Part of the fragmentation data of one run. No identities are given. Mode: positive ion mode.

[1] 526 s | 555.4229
**dominant (50-100%)** 555.423
**minor (0-15%)** 90.979 128.958 158.964 184.889 216.922 218.916 552.354 553.257 553.680

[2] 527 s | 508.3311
**dominant (50-100%)** 508.327
**minor (0-15%)** 158.964 184.891 256.265 506.332

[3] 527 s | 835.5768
**dominant (50-100%)** 835.574
**intermediate (15-50%)** 226.950
**minor (0-15%)** 90.976 200.953 362.926 430.914 833.548

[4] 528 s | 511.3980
**dominant (50-100%)** 511.398
**minor (0-15%)** 158.967 256.265 283.265 508.330

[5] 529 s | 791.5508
**dominant (50-100%)** 791.547
**intermediate (15-50%)** 158.965 789.537
**minor (0-15%)** 200.952 216.919 226.950 264.931 394.893 448.804

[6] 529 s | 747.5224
**dominant (50-100%)** 747.522
**minor (0-15%)** 158.962 200.954 216.922 218.922 226.951 280.893 336.928 404.914 745.506

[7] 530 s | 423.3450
**dominant (50-100%)** 423.342
**intermediate (15-50%)** 90.978
**minor (0-15%)** 158.964 184.889 226.957

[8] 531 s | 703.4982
**dominant (50-100%)** 703.500
**minor (0-15%)** 90.978 158.965 200.951 226.951

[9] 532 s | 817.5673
**dominant (50-100%)** 817.567
**minor (0-15%)** 158.963 200.953 216.921 226.950 232.910 410.857 412.855

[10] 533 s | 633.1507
**dominant (50-100%)** 633.149
**minor (0-15%)** 158.967 184.890 226.951 287.010 294.865 329.243 356.068 357.071

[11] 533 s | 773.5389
**dominant (50-100%)** 773.539
**minor (0-15%)** 158.964 200.951 226.952 329.242 430.916 771.510

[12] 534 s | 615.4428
**dominant (50-100%)** 615.445
**intermediate (15-50%)** 329.244
**minor (0-15%)** 200.952 216.924 218.912 223.065 226.953 330.250 355.073 356.074 357.068

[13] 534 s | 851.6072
**dominant (50-100%)** 851.606
**minor (0-15%)** 158.966 200.954 226.952 310.930 329.239 378.914 446.907

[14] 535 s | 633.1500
**dominant (50-100%)** 633.151
**intermediate (15-50%)** 226.952
**minor (0-15%)** 90.978 158.965 294.863 631.481

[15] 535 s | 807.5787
**dominant (50-100%)** 807.580
**minor (0-15%)** 140.069 158.963 200.950 226.952 336.928

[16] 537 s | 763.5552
**dominant (50-100%)** 763.555
**minor (0-15%)** 90.976 158.965 200.952 216.924 218.917 226.952 294.937 352.894 354.895 761.531

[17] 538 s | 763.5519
**dominant (50-100%)** 226.951 763.558
**minor (0-15%)** 90.975 158.962 200.948 216.925 218.918 362.924

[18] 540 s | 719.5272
**dominant (50-100%)** 719.530
**minor (0-15%)** 174.953 200.950 226.949 242.943 252.876 310.929 320.863 336.930 378.823 378.919 446.903

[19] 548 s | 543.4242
**dominant (50-100%)** 543.424
**minor (0-15%)** 64.979 90.977 158.963 184.890 200.952 216.924 226.953 252.875 256.263 294.867 311.291 336.931 540.539 541.543

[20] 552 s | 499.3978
**dominant (50-100%)** 499.397
**minor (0-15%)** 90.977 158.964 159.966 184.890 226.952 252.879 497.216

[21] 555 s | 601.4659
**dominant (50-100%)** 601.465
**minor (0-15%)** 158.964 190.924 200.951 216.925 226.952 326.897 336.928 352.837 598.408

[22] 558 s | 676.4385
**dominant (50-100%)** 200.952
**intermediate (15-50%)** 336.927
**minor (0-15%)** 64.980 158.964 184.895 216.919 218.922 226.954 268.943 404.915 676.440

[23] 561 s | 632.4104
**dominant (50-100%)** 632.411
**intermediate (15-50%)** 226.952
**minor (0-15%)** 90.977 158.965 200.950 226.878 294.859 294.938 362.850 630.734

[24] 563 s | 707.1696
**dominant (50-100%)** 707.169
**minor (0-15%)** 158.965 164.925 174.951 200.952 226.952 227.951 232.912 286.953 310.918 320.863 336.934 378.918 436.870

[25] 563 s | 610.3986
**dominant (50-100%)** 610.398
**intermediate (15-50%)** 200.952
**minor (0-15%)** 64.978 132.987 158.963 201.952 202.957 226.952 227.200 336.927 404.914

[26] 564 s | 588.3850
**dominant (50-100%)** 588.384
**minor (0-15%)** 158.962 184.890 190.925 200.954 226.952 227.199 252.876 320.864 346.789

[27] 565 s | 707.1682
**dominant (50-100%)** 707.170
**intermediate (15-50%)** 200.953 226.954
**minor (0-15%)** 158.964 216.924 227.954 232.909 336.928 368.885 404.912 436.870

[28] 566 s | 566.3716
**dominant (50-100%)** 566.371
**minor (0-15%)** 90.976 158.964 226.952 227.200 282.277

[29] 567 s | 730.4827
**dominant (50-100%)** 730.484
**intermediate (15-50%)** 200.952 226.951 252.875 581.361
**minor (0-15%)** 90.977 158.962 184.888 320.865 388.858 390.855 420.883 456.838 581.867 686.429 727.466

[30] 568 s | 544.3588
**dominant (50-100%)** 544.359
**minor (0-15%)** 64.976 80.947 158.962 184.890 200.952 216.922 226.875 226.953 227.214 252.875 294.865 320.868

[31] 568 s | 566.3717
**dominant (50-100%)** 158.964 226.951
**intermediate (15-50%)** 566.374
**minor (0-15%)** 90.977 184.885 226.877 244.846 294.857 362.932 563.369

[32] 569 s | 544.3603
**dominant (50-100%)** 544.360
**minor (0-15%)** 90.975 134.999 158.963 184.888 200.952 216.925 226.879 226.950 252.875 284.292 294.865 320.862 541.534

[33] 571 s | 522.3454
**dominant (50-100%)** 522.345
**intermediate (15-50%)** 184.889 252.877
**minor (0-15%)** 90.977 128.954 200.952 270.883 320.864

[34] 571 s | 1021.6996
**dominant (50-100%)** 1021.701
**minor (0-15%)** 90.977 158.964 174.951 200.954 216.923 226.951 227.198 362.936 378.912 420.887 430.912 446.902 478.853 546.840 614.830

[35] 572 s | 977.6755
**dominant (50-100%)** 977.675
**minor (0-15%)** 226.950 362.927

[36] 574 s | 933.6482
**dominant (50-100%)** 933.649
**minor (0-15%)** 226.952

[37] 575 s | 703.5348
**dominant (50-100%)** 226.952 703.532
**intermediate (15-50%)** 158.964
**minor (0-15%)** 90.977 174.953 184.889 200.953 227.955 294.865 294.939 362.849 362.925 430.917 700.492 701.386

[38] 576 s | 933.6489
**dominant (50-100%)** 933.649
**minor (0-15%)** 158.964 200.951 216.921 226.951 294.936 320.864 336.922 362.927 386.849 388.856 394.882 404.915 430.915 456.837 524.828 530.863 592.807 660.810

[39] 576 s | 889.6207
**dominant (50-100%)** 889.622

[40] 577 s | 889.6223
**dominant (50-100%)** 889.622
**minor (0-15%)** 226.952

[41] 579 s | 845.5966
**dominant (50-100%)** 845.597

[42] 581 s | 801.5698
**dominant (50-100%)** 801.570

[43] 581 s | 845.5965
**dominant (50-100%)** 845.598
**minor (0-15%)** 90.975 158.964 174.951 200.952 216.926 226.951 232.911 310.930 320.867 336.921 352.905 368.886 378.914 404.914 436.877 472.901 504.869 572.855 582.873 843.585 844.082

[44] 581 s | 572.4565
**dominant (50-100%)** 572.459
**intermediate (15-50%)** 200.951
**minor (0-15%)** 64.979 90.977 158.965 184.889 216.923 226.949 242.847 252.877 437.192 569.310

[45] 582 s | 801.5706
**dominant (50-100%)** 801.571
**minor (0-15%)** 226.952

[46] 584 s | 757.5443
**dominant (50-100%)** 757.545

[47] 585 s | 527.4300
**dominant (50-100%)** 527.428
**intermediate (15-50%)** 158.965 184.889 200.951 226.953 252.877 525.291
**minor (0-15%)** 90.977 128.950 190.927 253.873 320.854 524.360 525.358

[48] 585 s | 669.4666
**dominant (50-100%)** 669.468
**intermediate (15-50%)** 158.964 200.953 226.950
**minor (0-15%)** 90.977 140.067 184.894 216.923 227.952 310.929 311.294 312.297 326.896 336.930 362.927 394.893 667.410

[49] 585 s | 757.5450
**dominant (50-100%)** 757.544
**minor (0-15%)** 158.964 200.953 216.923 226.950 352.899

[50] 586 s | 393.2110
**dominant (50-100%)** 393.210
**minor (0-15%)** 90.976 134.095 184.893 391.188

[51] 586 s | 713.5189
**dominant (50-100%)** 713.518
**minor (0-15%)** 226.952

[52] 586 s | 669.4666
**dominant (50-100%)** 200.952 226.951 669.464
**intermediate (15-50%)** 158.964
**minor (0-15%)** 90.977 128.953 190.923 216.923 227.953 294.936 300.910 311.292 326.902 336.924 394.891 666.635

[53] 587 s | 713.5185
**dominant (50-100%)** 713.518
**minor (0-15%)** 513.341

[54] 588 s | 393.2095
**dominant (50-100%)** 393.210
**minor (0-15%)** 90.974 158.964 226.948

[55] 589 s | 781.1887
**dominant (50-100%)** 781.188
**minor (0-15%)** 90.977 158.964 200.952 216.921 218.917 224.064 226.952 242.939 299.064 310.924 336.926 352.915 355.071 378.915 404.905 446.907 587.542 779.523

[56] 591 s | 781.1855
**dominant (50-100%)** 781.190
**intermediate (15-50%)** 158.965 200.953 226.952
**minor (0-15%)** 64.981 174.952 216.919 218.923 242.940 310.926 326.893 336.927 368.891 370.878 378.825 378.917 514.887

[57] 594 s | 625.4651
**dominant (50-100%)** 625.466
**intermediate (15-50%)** 622.030
**minor (0-15%)** 90.977 158.964 216.923 226.951 393.973 413.978 455.987 475.997 477.986 540.006 541.011 558.020 623.033

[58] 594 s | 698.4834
**dominant (50-100%)** 226.952 698.490
**intermediate (15-50%)** 158.963 200.953
**minor (0-15%)** 90.977 216.924 218.917 234.913 294.940 326.897 360.851 362.926 430.835 430.908

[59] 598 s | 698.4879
**dominant (50-100%)** 226.951
**intermediate (15-50%)** 158.965 698.484
**minor (0-15%)** 82.945 90.977 184.889 200.953 216.925 218.920 294.938 336.927 362.927 394.886 430.841 430.909

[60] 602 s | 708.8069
**dominant (50-100%)** 200.953
**intermediate (15-50%)** 158.965 226.952 336.925
**minor (0-15%)** 64.979 90.977 174.952 201.956 216.923 310.836 310.927 368.887 378.919 404.915 446.906 707.167

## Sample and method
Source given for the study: Marine Sediment
Instrument: impact
Study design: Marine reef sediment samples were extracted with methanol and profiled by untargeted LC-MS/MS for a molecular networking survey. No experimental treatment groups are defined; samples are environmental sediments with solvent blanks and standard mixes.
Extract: 50% methanol
Method: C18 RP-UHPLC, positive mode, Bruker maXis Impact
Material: marine reef sediment
Study: SEED Sediment Samples Dec 2018
Accession: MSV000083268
